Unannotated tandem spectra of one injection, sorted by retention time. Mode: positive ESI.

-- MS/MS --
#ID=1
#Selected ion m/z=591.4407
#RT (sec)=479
idx;Mass;Abundance
1;411.372;100
2;412.376;32
3;589.442;25
4;429.385;4
5;413.377;4

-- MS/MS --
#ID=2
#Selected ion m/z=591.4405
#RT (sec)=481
idx;Mass;Abundance
1;411.372;100
2;412.376;31
3;589.442;10
4;413.380;5
5;429.383;4

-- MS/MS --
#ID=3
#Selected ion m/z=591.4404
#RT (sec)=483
idx;Mass;Abundance
1;589.443;100
2;411.372;13
3;591.445;9
4;412.375;5

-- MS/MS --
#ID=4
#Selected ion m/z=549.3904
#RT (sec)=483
idx;Mass;Abundance
1;549.387;100
2;337.113;29
3;546.419;16
4;547.377;12
5;338.114;9
6;233.083;6
7;115.086;2
8;261.120;2
9;547.503;2

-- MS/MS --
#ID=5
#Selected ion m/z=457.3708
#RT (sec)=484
idx;Mass;Abundance
1;455.362;100
2;421.357;34
3;437.353;17
4;439.365;15
5;422.360;11
6;193.163;6
7;403.344;5
8;161.136;5
9;175.151;5
10;438.356;4
11;215.149;4
12;440.371;4
13;189.167;4
14;149.063;4
15;135.121;4
16;121.106;4
17;187.154;3

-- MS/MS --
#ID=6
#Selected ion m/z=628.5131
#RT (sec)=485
idx;Mass;Abundance
1;133.090;100
2;89.063;57
3;177.116;33
4;325.208;27
5;611.485;26
6;625.053;21
7;625.383;15
8;329.315;13
9;612.490;13
10;409.060;13

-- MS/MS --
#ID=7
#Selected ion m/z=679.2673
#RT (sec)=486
idx;Mass;Abundance
1;365.145;100
2;337.113;54
3;366.149;21
4;338.116;11
5;677.500;4
6;367.153;4

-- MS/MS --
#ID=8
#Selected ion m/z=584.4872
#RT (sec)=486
idx;Mass;Abundance
1;133.089;100
2;89.060;71
3;177.116;51
4;558.033;41
5;582.381;28
6;233.080;23
7;175.137;21

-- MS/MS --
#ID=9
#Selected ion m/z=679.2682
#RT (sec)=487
idx;Mass;Abundance
1;365.144;100
2;337.112;48
3;366.148;19
4;338.116;10

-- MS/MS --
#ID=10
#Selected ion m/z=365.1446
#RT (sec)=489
idx;Mass;Abundance
1;365.145;100
2;197.018;6
3;243.102;4
4;105.035;4
5;163.078;3

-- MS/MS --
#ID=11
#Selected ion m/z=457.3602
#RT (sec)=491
idx;Mass;Abundance
1;457.362;100
2;149.064;16
3;437.350;6
4;441.350;5
5;439.373;5
6;109.105;5
7;215.026;5
8;197.019;5
9;121.102;4
10;133.104;4

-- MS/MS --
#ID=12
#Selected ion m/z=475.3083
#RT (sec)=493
idx;Mass;Abundance
1;307.117;100
2;363.180;77
3;251.053;73
4;308.121;17
5;364.183;13
6;252.061;8
7;419.246;6
8;147.118;5
9;473.354;5
10;363.140;4
11;133.107;4
12;269.063;4

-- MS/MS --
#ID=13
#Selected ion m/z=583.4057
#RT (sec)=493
idx;Mass;Abundance
1;583.407;100
2;263.001;18
3;264.006;9
4;180.994;8
5;235.007;7
6;237.057;3
7;181.996;3
8;320.072;3
9;236.009;3
10;265.003;3
11;319.064;3
12;580.389;2
13;152.999;2
14;244.987;2
15;337.111;2
16;581.410;2
17;145.009;2
18;255.162;2
19;580.886;2
20;219.011;2
21;389.263;2
22;175.134;2
23;245.991;2
24;371.247;2
25;216.996;2
26;237.010;2
27;505.343;2
28;191.012;1

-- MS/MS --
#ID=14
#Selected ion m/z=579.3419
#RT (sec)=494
idx;Mass;Abundance
1;263.001;100
2;180.994;43
3;235.006;34
4;244.990;18
5;319.065;13
6;237.058;10
7;199.005;9
8;264.004;9
9;152.999;8
10;449.204;7
11;219.011;7
12;216.995;7
13;162.983;7
14;375.129;6
15;393.140;6
16;281.011;5
17;291.069;4
18;293.121;3
19;275.074;3
20;337.075;3

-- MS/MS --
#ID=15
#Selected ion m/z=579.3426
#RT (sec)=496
idx;Mass;Abundance
1;263.001;100
2;180.994;47
3;235.005;35
4;244.990;21
5;319.065;14
6;199.005;10
7;264.005;9
8;237.057;8
9;219.010;8
10;216.995;8
11;162.983;8
12;152.998;6
13;393.140;6
14;449.204;5
15;375.129;5
16;291.070;4
17;281.012;4
18;191.014;3

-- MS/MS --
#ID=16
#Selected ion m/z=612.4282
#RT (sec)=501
idx;Mass;Abundance
1;612.426;100
2;609.426;3
3;117.093;3
4;337.108;3
5;315.100;3
6;175.139;3
7;609.920;2
8;269.140;2
9;610.420;2
10;389.264;2
11;180.994;2
12;233.181;2
13;313.205;2
14;317.182;2
15;609.356;1
16;179.072;1
17;610.366;1
18;199.006;1
19;189.045;1
20;447.303;1

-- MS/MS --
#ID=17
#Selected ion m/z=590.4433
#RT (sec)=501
idx;Mass;Abundance
1;379.215;100
2;397.228;75
3;175.138;60
4;87.046;59
5;117.093;54
6;533.262;53
7;323.152;52
8;295.156;47
9;143.037;39
10;189.042;38
11;245.107;37
12;398.232;36
13;587.430;33
14;233.182;33
15;180.992;30
16;115.079;29
17;171.032;29
18;588.432;29
19;227.096;25
20;233.096;24
21;411.373;23
22;380.218;20
23;301.168;19
24;477.198;17
25;337.116;15
26;322.147;14

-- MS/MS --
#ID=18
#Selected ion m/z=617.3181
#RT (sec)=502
idx;Mass;Abundance
1;617.318;100
2;540.016;48
3;315.103;31
4;269.142;25
5;477.998;20
6;558.028;19
7;259.041;14
8;476.003;14
9;455.998;13
10;561.254;12
11;179.071;11
12;275.035;10
13;389.180;10
14;331.101;9
15;393.977;9
16;413.986;8
17;543.243;8
18;614.436;7
19;167.071;7
20;333.116;7
21;613.928;6
22;331.960;6
23;487.179;6
24;316.104;6
25;615.444;6
26;415.978;5
27;177.034;5
28;351.964;5

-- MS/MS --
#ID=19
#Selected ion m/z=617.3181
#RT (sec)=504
idx;Mass;Abundance
1;617.317;100
2;540.016;50
3;269.141;26
4;315.103;25
5;477.997;21
6;558.028;20
7;389.176;16
8;476.004;16
9;561.254;16
10;259.040;15
11;179.073;12
12;415.977;12
13;455.998;12
14;613.931;12
15;543.244;9
16;331.096;8
17;393.978;8
18;614.428;7
19;487.182;6
20;413.985;6
21;515.248;6
22;167.072;5
23;275.033;5
24;333.115;4
25;562.260;4
26;316.106;4
27;615.444;4
28;331.964;4

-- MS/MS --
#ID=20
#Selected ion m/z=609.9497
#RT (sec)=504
idx;Mass;Abundance
1;117.093;100
2;447.300;71
3;175.135;68
4;331.217;65
5;180.992;64
6;389.257;54
7;233.182;48
8;607.433;45
9;505.347;44
10;313.206;42
11;563.390;38
12;81.034;36
13;157.104;35
14;267.166;33
15;149.063;33
16;155.075;32
17;233.082;32
18;371.247;32
19;365.138;28
20;338.109;27
21;115.074;26
22;608.415;26
23;59.043;24
24;506.350;23
25;337.120;23

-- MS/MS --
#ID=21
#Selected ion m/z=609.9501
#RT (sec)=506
idx;Mass;Abundance
1;175.136;100
2;180.995;74
3;607.412;68
4;505.348;63
5;267.163;52
6;563.387;51
7;608.423;51
8;331.224;48
9;117.094;44
10;389.262;43
11;99.083;42
12;233.181;38
13;313.214;37
14;447.304;37
15;606.903;35
16;545.379;26
17;157.104;23
18;198.139;23
19;506.361;23
20;606.456;23

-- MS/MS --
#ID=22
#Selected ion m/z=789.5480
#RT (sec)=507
idx;Mass;Abundance
1;789.550;100
2;184.077;13
3;551.329;6
4;310.288;5
5;337.108;4
6;309.286;4
7;365.141;3
8;552.331;2
9;477.348;2
10;475.330;2
11;311.293;2
12;445.242;2
13;89.063;1
14;553.339;1
15;476.330;1

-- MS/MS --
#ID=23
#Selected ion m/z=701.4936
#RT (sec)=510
idx;Mass;Abundance
1;701.494;100
2;184.078;6
3;365.143;5
4;337.112;3
5;407.064;3
6;310.288;3
7;699.474;2
8;367.073;2
9;311.290;2
10;389.264;2

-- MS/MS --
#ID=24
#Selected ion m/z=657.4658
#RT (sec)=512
idx;Mass;Abundance
1;657.466;100
2;261.119;5
3;337.106;5
4;655.434;4
5;338.118;4
6;339.117;3

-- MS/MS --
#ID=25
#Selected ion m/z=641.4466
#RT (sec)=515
idx;Mass;Abundance
1;641.446;100
2;325.205;12
3;337.113;7
4;117.094;3
5;233.177;3
6;326.207;2
7;389.259;2
8;175.135;2
9;338.115;2
10;81.033;1
11;99.083;1
12;447.301;1
13;621.437;1
14;505.342;1
15;639.423;1
16;331.216;1
17;297.287;1
18;291.224;1
19;563.387;1
20;157.127;1
21;327.205;1
22;638.447;1
23;339.119;1

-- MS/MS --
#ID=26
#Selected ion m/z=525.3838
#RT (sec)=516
idx;Mass;Abundance
1;525.385;100
2;523.368;31
3;522.611;14
4;523.608;10
5;211.097;5
6;522.356;4

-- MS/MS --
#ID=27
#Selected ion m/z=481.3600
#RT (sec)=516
idx;Mass;Abundance
1;481.358;100
2;337.107;6

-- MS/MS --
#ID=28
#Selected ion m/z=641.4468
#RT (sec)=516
idx;Mass;Abundance
1;641.447;100
2;325.203;10
3;337.112;6
4;175.135;2
5;117.093;2
6;447.303;2
7;233.179;2
8;389.259;2
9;338.115;2
10;505.343;1
11;563.380;1
12;297.284;1
13;313.204;1
14;331.216;1
15;326.206;1
16;506.356;1
17;115.079;1
18;305.169;1
19;365.140;1
20;81.035;1
21;157.126;1
22;186.129;1
23;639.446;1
24;621.424;1
25;639.402;1
26;638.424;1
27;371.248;1
28;291.221;1

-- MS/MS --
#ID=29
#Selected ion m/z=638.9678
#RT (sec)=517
idx;Mass;Abundance
1;325.204;100
2;117.094;82
3;337.110;66
4;175.136;47
5;389.260;45
6;233.177;35
7;186.127;29
8;563.386;24
9;447.295;23
10;157.109;17
11;505.345;16
12;338.110;16
13;621.437;15
14;297.284;14
15;115.078;14
16;637.371;12
17;99.083;11
18;326.211;11
19;371.243;10
20;636.433;9
21;313.210;9
22;635.454;9
23;331.204;9
24;622.441;9
25;337.068;8
26;81.033;8
27;564.403;8
28;365.141;7

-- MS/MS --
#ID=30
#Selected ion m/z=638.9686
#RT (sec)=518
idx;Mass;Abundance
1;325.203;100
2;337.111;93
3;117.094;63
4;447.302;47
5;389.258;35
6;175.137;25
7;505.345;25
8;563.386;22
9;637.446;22
10;157.107;20
11;233.182;19
12;313.207;19
13;331.210;18
14;157.126;18
15;371.244;18
16;621.423;18
17;115.079;17
18;326.210;16
19;622.433;14
20;186.126;11
21;99.083;10
22;564.400;10
23;338.117;9
24;635.468;9
25;506.344;8
26;215.150;8
27;255.160;8
28;446.284;8

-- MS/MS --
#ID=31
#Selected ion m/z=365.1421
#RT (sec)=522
idx;Mass;Abundance
1;365.142;100
2;109.104;12
3;243.104;4

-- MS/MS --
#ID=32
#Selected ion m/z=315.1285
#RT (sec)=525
idx;Mass;Abundance
1;149.062;100
2;105.036;33
3;150.064;12

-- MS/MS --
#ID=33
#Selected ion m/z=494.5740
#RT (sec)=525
idx;Mass;Abundance
1;494.574;100
2;494.399;1

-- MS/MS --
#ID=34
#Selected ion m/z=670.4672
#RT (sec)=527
idx;Mass;Abundance
1;670.468;100
2;117.093;4
3;175.138;4
4;365.143;3
5;325.206;3
6;233.178;2
7;667.528;2
8;447.299;2
9;366.146;2
10;186.127;2
11;668.531;2
12;668.444;1
13;338.121;1
14;389.249;1
15;337.115;1
16;157.125;1
17;505.343;1
18;667.440;1
19;621.432;1
20;487.337;1
21;255.168;1
22;118.095;1
23;331.204;1
24;313.204;1
25;563.393;1
26;429.292;1
27;622.429;1

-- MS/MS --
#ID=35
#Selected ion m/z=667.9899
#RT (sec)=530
idx;Mass;Abundance
1;175.136;100
2;117.095;87
3;365.143;63
4;389.261;63
5;447.302;51
6;505.338;48
7;621.428;43
8;563.388;38
9;157.107;36
10;313.205;31
11;233.178;30
12;186.128;29
13;325.203;27
14;215.148;25
15;115.078;23
16;665.451;22
17;337.115;21
18;331.211;20
19;665.504;20
20;390.258;20
21;429.293;20
22;448.299;18
23;622.435;16
24;561.367;16
25;244.167;15
26;371.245;15
27;81.033;14

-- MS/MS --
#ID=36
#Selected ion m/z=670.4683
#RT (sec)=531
idx;Mass;Abundance
1;670.467;100
2;447.299;4
3;407.210;4
4;117.093;4
5;175.135;3
6;389.257;2
7;563.381;2
8;505.346;2
9;157.108;2
10;365.139;2
11;621.431;1
12;157.123;1
13;233.178;1
14;331.215;1
15;617.314;1
16;313.202;1
17;186.126;1
18;215.147;1
19;337.109;1
20;115.076;1
21;506.343;1
22;255.158;1
23;445.279;1
24;371.242;1
25;667.450;1
26;622.433;1
27;448.301;1
28;81.032;1

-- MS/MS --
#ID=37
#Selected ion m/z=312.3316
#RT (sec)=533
idx;Mass;Abundance
1;312.331;100
2;149.063;44
3;105.035;16
4;88.078;10
5;150.068;4
6;310.314;3
7;71.052;2
8;89.081;2

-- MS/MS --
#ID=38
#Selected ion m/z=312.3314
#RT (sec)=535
idx;Mass;Abundance
1;312.331;100
2;149.063;66
3;105.035;33
4;88.078;12
5;150.066;5
6;310.317;5

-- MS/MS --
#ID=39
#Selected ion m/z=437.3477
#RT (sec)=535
idx;Mass;Abundance
1;437.347;100
2;419.337;2
3;121.105;2
4;287.242;1
5;187.152;1
6;213.132;1
7;420.342;1
8;109.104;1
9;173.136;1
10;137.135;1
11;215.149;1
12;149.098;1
13;135.118;1
14;191.181;1
15;185.137;1
16;233.193;1
17;235.174;1
18;123.117;1
19;199.147;1
20;107.088;1
21;133.103;1
22;147.122;1
23;163.113;1
24;175.155;1
25;177.168;1

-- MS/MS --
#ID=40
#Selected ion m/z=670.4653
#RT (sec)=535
idx;Mass;Abundance
1;670.464;100
2;115.078;11
3;459.331;11
4;325.202;7
5;365.141;6
6;366.147;5
7;387.243;4
8;460.335;4
9;389.259;3
10;157.104;3
11;621.429;3
12;311.298;3
13;215.026;2
14;505.347;2
15;169.015;2
16;329.197;2
17;371.239;2
18;667.465;2
19;197.010;2
20;667.421;2
21;185.121;2
22;445.285;2
23;622.434;2
24;667.514;2
25;187.029;2
26;563.378;2

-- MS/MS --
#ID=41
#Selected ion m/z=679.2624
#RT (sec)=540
idx;Mass;Abundance
1;365.141;100
2;337.110;42
3;366.144;19
4;338.113;11
5;117.093;5
6;367.147;3

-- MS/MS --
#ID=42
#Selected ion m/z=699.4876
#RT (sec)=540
idx;Mass;Abundance
1;699.488;100
2;117.093;4
3;175.136;3
4;505.343;3
5;389.258;2
6;621.426;2
7;563.382;2
8;447.301;2
9;313.205;2
10;157.105;2
11;233.179;2
12;157.126;1
13;331.211;1
14;337.110;1
15;448.304;1
16;99.083;1
17;186.129;1
18;622.434;1
19;679.472;1
20;445.283;1
21;680.482;1
22;371.246;1
23;390.257;1
24;332.226;1
25;619.415;1
26;291.215;1
27;506.325;1
28;564.382;1

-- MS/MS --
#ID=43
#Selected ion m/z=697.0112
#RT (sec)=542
idx;Mass;Abundance
1;117.093;100
2;175.137;67
3;563.386;60
4;447.301;58
5;389.255;49
6;505.344;45
7;233.177;40
8;157.105;39
9;621.430;36
10;679.468;36
11;313.204;32
12;157.124;28
13;186.128;25
14;695.478;23
15;390.261;22
16;564.383;18
17;506.347;18
18;99.081;15
19;331.215;14
20;680.472;14
21;448.302;14
22;693.461;14
23;291.221;12
24;561.375;12
25;115.078;11
26;81.034;11
27;337.106;11
28;503.327;10

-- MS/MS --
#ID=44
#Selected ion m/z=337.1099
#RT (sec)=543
idx;Mass;Abundance
1;337.111;100
2;298.317;36
3;335.187;5
4;299.325;4
5;135.119;3

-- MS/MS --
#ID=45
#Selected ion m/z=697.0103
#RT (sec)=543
idx;Mass;Abundance
1;117.094;100
2;447.299;72
3;389.256;66
4;505.344;64
5;175.136;61
6;563.382;53
7;233.178;45
8;679.467;45
9;157.107;41
10;621.424;40
11;186.128;40
12;331.214;39
13;313.203;32
14;157.124;28
15;115.076;27
16;693.466;26
17;695.476;24
18;448.303;24
19;371.247;23
20;694.465;20
21;564.391;19
22;81.032;18
23;622.429;18
24;506.346;16
25;680.471;16
26;390.255;15
27;99.082;15
28;291.223;15

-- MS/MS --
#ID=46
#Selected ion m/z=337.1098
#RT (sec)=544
idx;Mass;Abundance
1;337.109;100
2;298.312;64
3;299.317;5
4;335.193;5
5;298.263;3
6;214.879;3

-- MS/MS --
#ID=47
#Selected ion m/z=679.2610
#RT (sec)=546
idx;Mass;Abundance
1;365.142;100
2;337.110;43
3;366.145;23
4;338.113;10
5;677.457;7
6;117.093;5
7;87.046;4
8;108.088;4
9;115.077;3

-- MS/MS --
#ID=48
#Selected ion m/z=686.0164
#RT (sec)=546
idx;Mass;Abundance
1;115.077;100
2;505.342;47
3;447.301;46
4;117.092;45
5;175.136;44
6;389.258;37
7;445.284;32
8;563.384;31
9;621.428;29
10;233.179;23
11;157.124;23
12;679.470;23
13;329.197;20
14;387.244;20
15;503.324;18
16;81.033;17
17;561.373;17
18;157.107;16
19;97.068;15
20;331.215;15
21;313.205;13
22;371.247;13
23;173.122;13
24;677.452;13
25;487.337;11
26;311.185;11
27;108.088;10
28;337.109;10

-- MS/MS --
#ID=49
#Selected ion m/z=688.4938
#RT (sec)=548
idx;Mass;Abundance
1;115.077;100
2;387.242;48
3;445.283;35
4;311.186;27
5;117.092;23
6;684.973;22
7;185.119;19
8;503.322;19
9;561.371;18
10;447.295;17
11;99.082;17
12;175.136;16
13;173.120;15
14;685.461;15
15;389.256;14
16;87.047;14
17;157.124;13
18;505.338;12
19;329.193;12
20;233.177;12
21;621.418;12
22;369.233;11
23;563.384;10
24;365.146;10
25;685.968;10
26;337.105;10
27;619.401;10
28;622.433;9

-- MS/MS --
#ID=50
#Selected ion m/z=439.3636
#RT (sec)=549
idx;Mass;Abundance
1;439.364;100
2;133.104;6
3;287.243;6
4;149.099;5
5;233.195;5
6;125.099;5
7;161.136;5
8;109.102;5
9;145.101;5

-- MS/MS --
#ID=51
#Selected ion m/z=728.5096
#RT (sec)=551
idx;Mass;Abundance
1;728.509;100
2;725.843;22
3;725.507;16
4;726.179;12
5;726.507;6
6;184.077;6
7;117.094;5
8;724.979;5
9;175.136;4
10;447.296;3
11;505.341;3
12;726.852;3
13;389.258;2
14;679.465;2
15;313.204;2
16;215.150;2
17;621.428;2
18;563.378;2
19;186.131;2
20;724.488;2
21;331.214;2
22;115.077;2
23;725.989;1
24;371.242;1
25;448.307;1
26;337.109;1
27;390.251;1
28;725.761;1

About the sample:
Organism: Homo sapiens
Instrument: maXis
Preparation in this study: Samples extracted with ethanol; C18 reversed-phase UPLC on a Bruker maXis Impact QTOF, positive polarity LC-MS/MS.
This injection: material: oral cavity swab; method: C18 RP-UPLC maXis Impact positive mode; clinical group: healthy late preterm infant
